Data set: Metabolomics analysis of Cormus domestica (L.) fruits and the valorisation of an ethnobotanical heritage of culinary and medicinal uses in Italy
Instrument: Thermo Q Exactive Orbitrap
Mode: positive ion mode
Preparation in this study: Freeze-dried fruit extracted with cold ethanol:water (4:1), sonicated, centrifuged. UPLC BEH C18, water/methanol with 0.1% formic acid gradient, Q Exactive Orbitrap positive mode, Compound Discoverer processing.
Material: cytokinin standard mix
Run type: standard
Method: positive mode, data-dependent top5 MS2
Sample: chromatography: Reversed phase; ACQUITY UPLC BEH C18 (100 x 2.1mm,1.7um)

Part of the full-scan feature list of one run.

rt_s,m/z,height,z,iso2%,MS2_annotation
8,102.1276,3.1e6,-,-,C6H16N+
22,150.9687,4.3e6,-,-,
22,159.9691,2.4e6,-,-,
23,125.0388,1.6e7,-,-,
23,149.0025,1.6e7,1,-,
23,111.0232,1.5e7,-,-,
23,121.0075,9.0e6,-,-,
23,139.0181,6.5e6,-,-,
23,93.0126,3.8e6,-,-,
23,167.0129,3.2e6,-,-,
23,153.0337,3.0e6,-,-,
24,116.9858,3.5e7,1,-,
24,102.9702,3.3e7,-,-,
24,134.9964,2.3e7,-,-,
24,84.9596,2.0e7,-,-,
24,120.9808,1.8e7,-,-,
24,182.9023,1.2e7,-,-,
24,148.9757,8.0e6,-,-,
24,149.0120,7.1e6,-,-,
24,119.0189,6.5e6,1,14,
24,130.9651,6.0e6,-,-,
24,125.9862,5.6e6,-,-,
24,162.9913,4.7e6,-,-,
24,133.0345,3.6e6,1,15,
24,105.0032,2.9e6,-,-,
24,143.9967,2.9e6,-,-,
24,160.9598,2.4e6,-,-,
24,101.0083,1.9e6,-,-,
24,127.0346,1.8e6,-,-,
26,185.0419,3.3e6,-,-,
26,90.9766,3.2e6,-,-,
26,192.9923,2.8e6,-,-,
26,205.0682,6.1e6,-,-,
26,140.0681,3.1e6,-,-,
26,219.0264,2.2e6,-,-,
27,203.0526,3.3e7,1,-,
27,180.0865,1.6e6,-,-,
28,118.0862,7.2e6,1,-,
28,74.0964,1.9e6,-,-,
29,136.0617,2.6e6,-,-,
29,152.0472,2.4e6,-,-,
30,178.1226,8.6e6,-,-,C11H16NO+
30,194.1175,8.2e6,-,-,C11H16NO2+
30,104.9633,4.0e6,-,-,
30,136.1120,1.7e6,-,-,
31,122.0964,2.0e7,1,6,
31,129.0521,1.8e7,1,-,
31,118.9790,3.6e6,-,-,
31,196.0028,2.6e6,-,-,
31,136.9895,1.8e6,-,-,
31,116.9859,7.4e6,-,-,
31,173.0287,6.2e6,1,7,
31,149.0121,2.8e6,-,-,
31,133.0345,2.7e6,1,15,
37,145.0495,4.6e6,-,-,
37,85.0283,2.7e6,-,-,
37,97.0284,1.7e6,-,-,C5H5O2+
41,177.9922,2.6e6,-,-,
41,191.9716,1.7e6,-,-,
42,187.0079,2.0e6,-,-,
67,116.9859,4.7e6,-,-,
73,141.9586,4.9e6,-,-,
83,161.9695,1.7e6,-,-,
85,149.9609,4.0e6,-,-,
119,116.9859,4.6e6,-,-,
145,116.9859,5.2e6,-,-,
149,141.9586,4.4e6,-,-,
151,116.9859,6.0e6,-,-,
153,116.9859,6.0e6,-,-,
153,194.1175,1.7e6,-,-,C11H16NO2+
159,102.1277,4.1e6,-,-,C6H16N+
159,134.9964,4.1e6,-,-,
165,134.9964,3.9e6,-,-,
167,141.9586,4.2e6,-,-,
169,122.0964,5.9e6,1,-,
170,134.9964,4.2e6,-,-,
176,133.0345,2.8e6,-,-,
178,116.9859,9.2e6,-,-,
178,134.9964,4.8e6,-,-,
179,220.1282,2.9e6,-,-,
183,134.9963,4.5e6,-,-,
183,133.0345,3.2e6,-,-,
183,116.9858,1.0e7,-,-,
183,102.1276,3.6e6,-,-,
184,221.1164,1.7e7,1,-,
184,136.0616,1.6e7,1,-,
184,202.1086,4.1e6,-,-,C10H12N5+
184,145.0495,3.6e6,-,-,C6H9O4+
185,220.1192,1.0e9,1,-,Zeatin; C10H13N5O [M+H]+
185,242.1011,3.0e7,1,-,
185,461.2131,6.2e6,1,-,
185,258.0751,5.1e6,1,8,
185,148.0616,2.1e6,-,-,
187,134.9964,4.2e6,-,-,
192,102.9702,3.2e6,-,-,
196,134.9964,5.1e6,-,-,
205,141.9585,3.8e6,-,-,
208,173.9848,2.3e6,-,-,
209,116.9859,1.3e7,-,-,
209,134.9964,5.4e6,-,-,
212,173.9848,2.3e6,-,-,
217,141.9585,3.5e6,-,-,
218,173.9848,2.3e6,-,-,
219,134.9964,5.4e6,-,-,
226,130.1590,2.1e7,-,-,
226,134.9964,5.4e6,-,-,
227,141.9585,3.2e6,-,-,
227,114.0913,2.3e6,1,-,C6H12NO+
231,116.9859,1.5e7,-,-,
233,130.1590,2.4e7,1,-,
233,134.9964,5.8e6,-,-,
233,169.0856,1.9e6,2,-,
237,116.9859,1.5e7,-,-,
237,141.9585,3.7e6,-,-,
238,216.0879,7.2e8,1,-,
238,238.0698,1.5e7,1,-,
238,217.0852,1.3e7,1,-,
238,148.0616,7.4e6,1,-,
238,254.0438,4.6e6,1,-,
238,196.0028,4.5e6,-,-,
245,116.9859,1.6e7,-,-,
246,141.9585,3.4e6,-,-,
248,352.1617,3.0e8,1,2,
248,374.1435,1.7e7,1,2,
248,140.0681,3.7e6,1,-,
248,725.2979,2.8e6,-,-,
248,248.1141,2.3e6,-,-,C11H14N5O2+
248,220.1188,2.3e6,-,-,
248,136.0615,2.0e6,-,-,
257,102.9702,2.1e6,-,-,
259,116.9858,1.7e7,-,-,
262,141.9585,3.2e6,-,-,
264,116.9859,1.8e7,-,-,
264,171.0988,2.2e6,1,-,
265,134.9964,5.7e6,-,-,
275,215.1253,4.1e6,-,-,
275,102.9702,1.9e6,-,-,
276,129.0521,7.6e6,-,-,
277,207.0991,5.6e6,1,-,
277,167.1066,1.8e6,1,-,
277,209.1148,1.4e7,1,-,
277,107.0855,3.9e6,1,-,C8H11+
277,169.1222,3.4e6,1,-,C10H17O2+
278,123.1168,1.0e7,1,-,C9H15+
278,151.1117,2.6e6,1,-,
281,421.1679,1.6e6,1,-,
281,141.9585,2.9e6,-,-,
287,134.9964,6.0e6,-,-,
288,149.0121,1.4e7,-,-,
291,116.9859,2.0e7,-,-,
294,136.9895,3.0e6,-,-,
295,239.0888,1.9e6,1,-,
296,465.1942,2.1e6,-,-,
296,432.2803,1.7e6,-,-,
299,116.9859,2.1e7,-,-,
299,210.1099,3.6e6,-,-,
299,170.1174,3.0e6,-,-,C9H16NO2+
299,188.1280,1.6e6,-,-,
304,116.9859,2.3e7,-,-,
304,118.9789,7.5e6,-,-,
304,134.9964,6.5e6,-,-,
304,173.9848,3.0e6,-,-,
306,241.0682,7.0e7,1,1,C9H14O6 [M+Na]+
306,159.0652,3.2e7,1,1,
306,236.1130,2.1e7,1,1,
306,264.1441,5.5e6,-,-,
306,257.0421,4.7e6,-,-,
310,509.2204,2.1e6,-,-,
312,134.9964,6.3e6,-,-,
313,141.9585,2.7e6,-,-,
317,141.9585,2.6e6,-,-,
321,134.9964,6.5e6,-,-,
324,141.9585,2.8e6,-,-,
327,173.9848,3.2e6,-,-,
331,116.9858,2.5e7,-,-,
331,237.1096,4.7e6,1,-,
331,260.1856,1.9e6,1,-,
331,207.0990,1.6e6,1,-,
339,141.9585,3.0e6,-,-,
341,229.1410,6.9e6,1,-,
342,116.9859,2.5e7,-,-,
342,338.1471,1.8e6,-,-,
343,141.9585,2.9e6,-,-,
345,195.0990,3.0e6,1,-,
347,239.1252,2.3e6,1,-,C11H20NaO4+
347,109.1011,1.7e6,-,-,
349,125.9861,1.7e6,-,-,
351,273.1672,4.2e6,1,-,
351,186.1180,1.6e6,-,-,
352,163.1327,5.1e6,1,-,
353,185.1148,2.0e7,-,-,
354,116.9858,2.6e7,-,-,
356,257.1358,3.1e6,1,-,
356,107.0855,5.0e6,1,-,C8H11+
356,169.1222,4.5e6,1,-,C10H17O2+
356,125.9861,1.9e6,-,-,
357,123.1168,1.3e7,1,-,C9H15+
357,172.2059,5.9e6,1,-,
357,151.1117,4.2e6,1,-,
358,223.1305,1.6e7,1,-,
